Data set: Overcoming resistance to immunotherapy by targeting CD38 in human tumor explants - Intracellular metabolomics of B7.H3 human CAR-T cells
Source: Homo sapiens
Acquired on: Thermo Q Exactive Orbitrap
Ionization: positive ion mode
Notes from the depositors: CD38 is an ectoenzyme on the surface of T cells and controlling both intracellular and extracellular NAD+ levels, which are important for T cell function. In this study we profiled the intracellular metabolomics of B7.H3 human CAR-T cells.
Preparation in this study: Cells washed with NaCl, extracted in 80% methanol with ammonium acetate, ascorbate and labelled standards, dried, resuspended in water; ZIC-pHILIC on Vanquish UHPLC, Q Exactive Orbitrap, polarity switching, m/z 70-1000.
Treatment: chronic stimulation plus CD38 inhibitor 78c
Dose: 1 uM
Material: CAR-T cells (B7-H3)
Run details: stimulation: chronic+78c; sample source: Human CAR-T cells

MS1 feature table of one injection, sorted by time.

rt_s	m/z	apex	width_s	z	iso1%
572	237.108	4.9e5	13	-	-
572	227.067	4.3e5	13	-	-
572	187.072	3.1e5	23	-	-
572	177.087	2.5e5	23	-	-
573	86.060	1.8e6	13	1	5
573	87.044	1.7e6	10	-	-
573	232.043	2.5e5	23	-	-
573	172.061	2.4e5	14	-	-
574	227.114	7.1e5	14	-	-
574	155.046	2.4e5	23	-	-
574	404.130	2.3e5	30	-	-
576	100.087	1.6e6	20	-	-
576	246.109	1.6e6	14	1	11
576	254.125	2.5e5	26	-	-
577	213.048	1.1e6	13	-	-
577	303.082	1.0e6	12	1	15
577	339.104	6.8e5	19	-	-
577	295.114	5.9e5	22	-	-
577	325.064	3.8e5	12	-	-
577	229.082	3.7e5	19	-	-
577	203.114	3.0e5	12	-	-
577	267.098	2.9e5	14	-	-
577	229.022	2.9e5	14	-	-
578	162.076	1.3e6	16	-	-
578	188.056	9.5e5	14	-	-
578	200.056	5.8e5	15	-	-
579	144.066	3.0e5	20	-	-
581	139.050	6.0e5	15	-	-
581	305.098	3.2e5	26	-	-
581	179.049	3.0e5	10	-	-
583	330.073	2.1e6	12	1	12
583	333.077	1.1e6	14	1	10
583	199.144	6.9e5	13	-	-
583	150.076	5.0e5	10	-	-
583	115.076	4.8e5	58	-	-
583	118.061	3.5e5	10	-	-
583	346.047	2.8e5	16	-	-
583	233.059	2.5e5	12	-	-
583	204.098	2.3e5	20	-	-
584	130.159	2.2e6	53	-	-
584	76.039	9.1e5	9	-	-
584	79.043	7.8e5	9	-	-
584	118.065	6.9e5	120	-	-
584	465.170	5.9e5	12	-	-
584	384.115	5.6e5	10	-	-
584	252.108	3.6e5	9	-	-
584	139.018	3.4e5	314	-	-
584	298.097	3.2e5	15	-	-
585	315.154	1.4e6	12	-	-
585	217.082	5.6e5	71	-	-
585	92.047	3.5e5	8	-	-
585	364.124	2.9e5	39	-	-
585	237.196	2.4e5	94	-	-
586	242.077	6.6e5	10	-	-
586	227.103	6.2e5	30	-	-
586	198.053	4.5e5	10	-	-
586	260.027	3.0e5	10	-	-
586	131.118	2.6e5	39	-	-
587	238.045	1.1e6	10	-	-
588	257.149	2.3e5	15	-	-
588	241.082	2.3e5	17	-	-
590	148.067	1.3e6	12	-	-
590	148.053	6.3e5	13	-	-
590	250.051	5.3e5	39	-	-
590	130.055	4.4e5	12	-	-
590	247.140	3.2e5	8	-	-
590	148.014	3.1e5	12	-	-
591	131.034	5.7e5	10	-	-
591	183.124	4.3e5	51	-	-
591	135.061	4.3e5	9	-	-
591	343.190	3.3e5	24	-	-
591	222.029	3.2e5	10	-	-
591	285.154	2.8e5	10	-	-
591	747.720	2.7e5	16	-	-
591	361.059	2.6e5	8	-	-
591	235.081	2.5e5	35	-	-
591	367.140	2.3e5	5	-	-
591	207.999	2.3e5	10	-	-
592	192.025	1.6e6	12	1	8
592	153.071	1.3e6	12	-	-
592	257.077	1.2e6	22	1	17
592	329.062	1.1e6	21	1	9
592	107.066	1.1e6	12	-	-
592	89.055	1.0e6	12	-	-
592	125.000	1.0e6	12	-	-
592	340.028	9.1e5	15	-	-
592	212.104	8.3e5	46	-	-
592	185.071	6.4e5	9	-	-
592	156.042	6.1e5	12	-	-
592	177.091	5.5e5	12	-	-
592	170.042	4.5e5	7	-	-
592	263.050	3.1e5	10	-	-
592	212.085	3.0e5	26	-	-
592	284.033	2.7e5	10	-	-
592	131.047	2.4e5	10	-	-
593	232.093	6.6e5	19	-	-
593	226.038	5.0e5	14	-	-
593	244.129	3.6e5	19	-	-
593	113.071	3.0e5	22	-	-
593	176.056	2.5e5	9	-	-
593	153.077	2.4e5	8	-	-
594	159.077	1.7e6	13	1	8
594	184.080	1.0e6	7	-	-
594	198.038	2.8e5	12	-	-
594	214.006	2.7e5	14	-	-
595	176.103	1.9e6	13	1	12
597	256.093	1.6e6	42	1	11
597	337.135	5.0e5	9	-	-
597	815.329	2.8e5	8	-	-
598	142.098	5.7e5	19	-	-
598	357.123	4.8e5	14	-	-
598	126.066	2.4e5	258	-	-
599	160.108	1.0e6	45	-	-
599	504.181	9.6e5	10	1	19
599	164.056	8.0e5	22	-	-
599	306.130	3.4e5	27	-	-
600	212.064	1.9e6	15	1	8
600	178.009	5.7e5	9	-	-
600	307.064	3.7e5	14	-	-
601	190.082	8.3e5	15	-	-
601	482.199	6.1e5	13	1	24
601	336.140	3.3e5	12	-	-
601	183.019	3.1e5	9	-	-
601	171.149	2.8e5	522	-	-
602	88.039	1.0e6	9	-	-
602	228.038	7.2e5	15	-	-
602	130.098	6.7e5	23	-	-
602	92.047	5.9e5	9	-	-
602	116.034	5.8e5	9	-	-
602	121.045	3.1e5	9	-	-
603	339.130	3.2e5	20	-	-
603	214.083	2.8e5	19	-	-
605	195.003	6.0e5	10	-	-
605	185.111	3.6e5	23	-	-
605	74.024	2.8e5	22	-	-
605	229.130	2.6e5	36	-	-
606	275.087	1.8e6	17	1	11
606	173.021	1.8e6	9	-	-
606	231.117	1.2e6	20	-	-
606	98.984	9.0e5	10	-	-
606	357.140	5.5e5	17	-	-
606	450.019	5.3e5	8	-	-
606	355.146	4.4e5	9	-	-
606	261.072	4.2e5	10	-	-
606	216.985	4.0e5	12	-	-
606	140.011	3.9e5	10	-	-
607	130.159	2.1e6	6	-	-
607	262.103	9.8e5	15	-	-
607	167.082	7.9e5	38	-	-
607	277.103	4.7e5	16	-	-
607	198.124	2.5e5	59	-	-
608	176.082	3.0e5	15	-	-
608	287.159	2.7e5	14	-	-
608	277.151	2.4e5	8	-	-
610	146.165	1.2e6	80	-	-
610	293.098	8.5e5	13	-	-
610	250.092	7.3e5	24	-	-
610	343.075	4.4e5	14	-	-
610	301.053	4.2e5	14	-	-
610	314.009	3.5e5	20	-	-
612	489.116	2.1e6	12	1	16
612	166.015	5.1e5	5	-	-
612	169.097	5.0e5	16	-	-
612	226.009	2.7e5	16	-	-
613	186.124	2.4e5	19	-	-
613	112.051	2.3e5	34	-	-
614	292.027	8.8e5	16	-	-
614	212.043	6.8e5	9	-	-
614	199.072	4.6e5	29	-	-
614	465.077	2.3e5	14	-	-
615	154.098	2.1e6	31	1	8
615	210.035	1.5e6	16	-	-
615	236.124	7.5e5	14	-	-
615	192.068	7.0e5	20	-	-
615	166.127	6.1e5	12	-	-
615	269.048	6.1e5	19	-	-
615	348.022	3.7e5	21	-	-
615	370.004	3.6e5	17	-	-
615	276.119	3.2e5	24	-	-
615	291.030	2.5e5	12	-	-
616	302.098	1.4e6	19	1	11
616	383.085	1.2e6	8	1	11
616	361.103	9.2e5	8	-	-
616	244.049	9.2e5	17	-	-
616	339.121	7.5e5	10	1	16
616	377.159	2.9e5	14	-	-
616	377.076	2.9e5	7	-	-
616	382.089	2.8e5	8	-	-
616	443.095	2.3e5	15	-	-
617	167.068	1.1e6	21	-	-
617	132.077	5.6e5	13	-	-
617	72.044	3.2e5	24	-	-
617	424.044	2.7e5	13	-	-
619	114.066	1.2e6	10	-	-
619	608.090	7.8e5	12	1	21
619	245.113	4.8e5	14	-	-
619	122.081	2.5e5	235	-	-
620	204.087	4.4e5	17	-	-
620	166.060	4.2e5	23	-	-
620	205.082	3.9e5	14	-	-
